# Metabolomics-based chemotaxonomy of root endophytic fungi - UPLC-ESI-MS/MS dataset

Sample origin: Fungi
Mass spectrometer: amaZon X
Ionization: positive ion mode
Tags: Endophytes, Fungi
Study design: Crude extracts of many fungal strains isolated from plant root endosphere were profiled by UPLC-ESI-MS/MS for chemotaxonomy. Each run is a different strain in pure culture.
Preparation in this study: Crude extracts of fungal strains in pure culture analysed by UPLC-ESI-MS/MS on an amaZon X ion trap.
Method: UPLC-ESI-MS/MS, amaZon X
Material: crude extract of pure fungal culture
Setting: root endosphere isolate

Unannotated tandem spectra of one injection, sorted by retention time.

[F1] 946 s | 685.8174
m/z	abundance
196.0969	239
210.1450	76
214.1154	66
427.1963	69
615.4659	122
616.4826	64
640.3531	1000
641.3146	413
668.3440	404
669.3965	240

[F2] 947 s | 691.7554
m/z	abundance
232.0606	106
336.1210	301
350.1772	634
351.1586	182
463.2486	293
477.2685	127
563.2903	1000
564.2705	257
577.2571	581
578.2354	122

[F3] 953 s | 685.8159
m/z	abundance
196.1742	70
214.0527	90
387.3368	66
429.3665	109
615.4160	64
616.4962	111
640.3475	1000
641.3190	342
668.3082	369
669.3633	86

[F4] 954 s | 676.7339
m/z	abundance
218.0873	152
336.1526	852
337.1430	162
350.1832	430
449.2609	186
463.2778	352
549.2817	454
550.2380	112
563.2585	1000
564.2672	238

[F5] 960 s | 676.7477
m/z	abundance
336.1485	920
337.1355	167
350.1929	532
354.1773	105
449.2299	170
463.2657	274
549.2856	485
550.2549	130
563.3043	1000
564.2719	229

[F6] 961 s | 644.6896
m/z	abundance
296.3527	193
352.3305	1000
378.3462	382
380.3651	267
396.3309	199
422.3898	238
580.5261	167
608.4691	365
626.4874	782
627.3989	214

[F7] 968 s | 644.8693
m/z	abundance
352.3129	1000
353.3082	250
378.2773	298
380.3470	345
396.3459	297
422.3662	254
598.4470	184
608.4692	327
626.4324	756
627.3863	187

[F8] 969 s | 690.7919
m/z	abundance
232.1259	205
336.1582	517
350.1778	999
351.1542	174
463.2581	240
477.2719	103
563.2693	1000
564.2893	308
577.2744	602
578.3489	115

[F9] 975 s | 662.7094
m/z	abundance
218.0867	96
336.1514	1000
337.1844	167
338.1364	48
354.1498	112
449.2338	304
450.2503	85
549.2695	979
550.2689	262
551.2619	59

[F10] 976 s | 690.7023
m/z	abundance
232.1434	150
336.1455	424
350.1721	923
351.1798	190
463.2719	259
477.3052	123
563.2791	1000
564.3030	323
577.2922	519
578.2947	133

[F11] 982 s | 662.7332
m/z	abundance
218.0862	107
236.1404	37
336.1453	902
337.1494	177
354.1725	116
449.2429	345
450.2311	55
549.2621	1000
550.2306	245
551.2903	37

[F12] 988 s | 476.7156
m/z	abundance
180.1054	77
296.2976	44
448.3981	29
458.3959	1000
459.4060	377
460.4058	119

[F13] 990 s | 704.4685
m/z	abundance
232.0799	121
250.1453	47
350.1523	988
351.1516	128
368.1627	114
477.2834	244
478.2159	57
577.2867	1000
578.2868	205
657.3461	71

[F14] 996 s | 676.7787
m/z	abundance
336.1660	967
337.2020	188
350.1663	551
351.2186	129
354.1573	113
449.2104	129
463.2626	294
549.2449	487
563.2793	1000
564.2999	296

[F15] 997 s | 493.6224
m/z	abundance
269.1178	143
381.2338	1000
382.2470	231
383.2347	23

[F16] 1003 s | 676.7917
m/z	abundance
218.1345	133
336.1482	722
337.1636	126
350.1619	420
449.2066	128
463.2566	262
549.2462	371
550.2592	92
563.2991	1000
564.2360	213

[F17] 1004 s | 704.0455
m/z	abundance
232.0969	154
350.1531	1000
351.1351	194
419.1817	253
477.2282	211
569.3885	449
570.3839	86
577.2452	594
578.2332	143
657.3801	85

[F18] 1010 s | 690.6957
m/z	abundance
232.1217	127
336.1766	432
350.1620	849
351.1417	221
463.2283	283
477.2839	118
563.2787	1000
564.3304	194
577.2974	477
578.2554	146

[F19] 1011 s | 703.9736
m/z	abundance
232.0887	131
350.1750	1000
351.2011	165
364.2246	42
368.1223	157
477.2660	257
577.2943	778
578.3313	184
656.2288	79
657.3688	45

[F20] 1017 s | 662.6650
m/z	abundance
218.1060	111
236.0992	30
336.1439	822
337.1710	153
354.1788	77
449.2417	353
450.2238	93
549.2745	1000
550.2510	224
551.3235	50

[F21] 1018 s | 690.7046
m/z	abundance
232.1015	191
336.1814	504
337.2007	125
350.1930	826
351.1470	144
463.2592	236
477.2440	143
563.2938	1000
564.2747	283
577.2863	600

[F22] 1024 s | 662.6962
m/z	abundance
218.0828	110
236.0974	36
336.1429	897
337.1179	161
354.1394	91
449.2290	271
450.1832	54
549.2578	1000
550.2520	232
551.2670	45

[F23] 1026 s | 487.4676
m/z	abundance
305.1361	456
306.0773	105
355.6605	49
358.1960	42
380.1714	1000
381.1771	251
440.3476	69
441.2737	75
468.2509	47
469.3523	43

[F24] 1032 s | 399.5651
m/z	abundance
118.0218	263
217.1023	1000
299.0975	296
313.1592	341
327.2488	317
336.1629	298
352.1092	260
373.3403	274
377.7197	370
381.3302	251

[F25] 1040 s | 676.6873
m/z	abundance
218.1104	119
336.1561	836
337.1826	181
350.1550	592
351.1704	105
449.2558	132
463.2602	299
549.2682	547
563.2809	1000
564.2626	315

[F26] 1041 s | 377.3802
m/z	abundance
197.1106	92
251.1185	423
252.1935	95
253.1721	186
269.2275	105
283.1685	107
293.1747	1000
294.2196	183
307.1746	224
335.2501	92

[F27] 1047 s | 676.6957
m/z	abundance
218.0902	175
336.1686	939
337.1354	134
350.1663	477
449.2288	169
463.2476	300
549.2700	567
550.2610	156
563.2931	1000
564.2634	268

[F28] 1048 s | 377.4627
m/z	abundance
197.1224	107
213.1495	92
227.1661	110
251.1375	310
253.1184	218
283.2123	167
293.1774	1000
294.1685	194
297.2224	122
307.2195	285

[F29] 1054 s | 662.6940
m/z	abundance
218.0765	175
236.0995	43
336.1500	936
337.1718	230
354.1950	84
449.2280	349
450.2243	90
549.2689	1000
550.2633	223
551.2999	66

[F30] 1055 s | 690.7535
m/z	abundance
232.1328	174
336.1476	475
350.1684	904
351.1692	154
463.2670	272
477.2640	192
563.2614	1000
564.2278	199
577.3011	608
578.2412	119
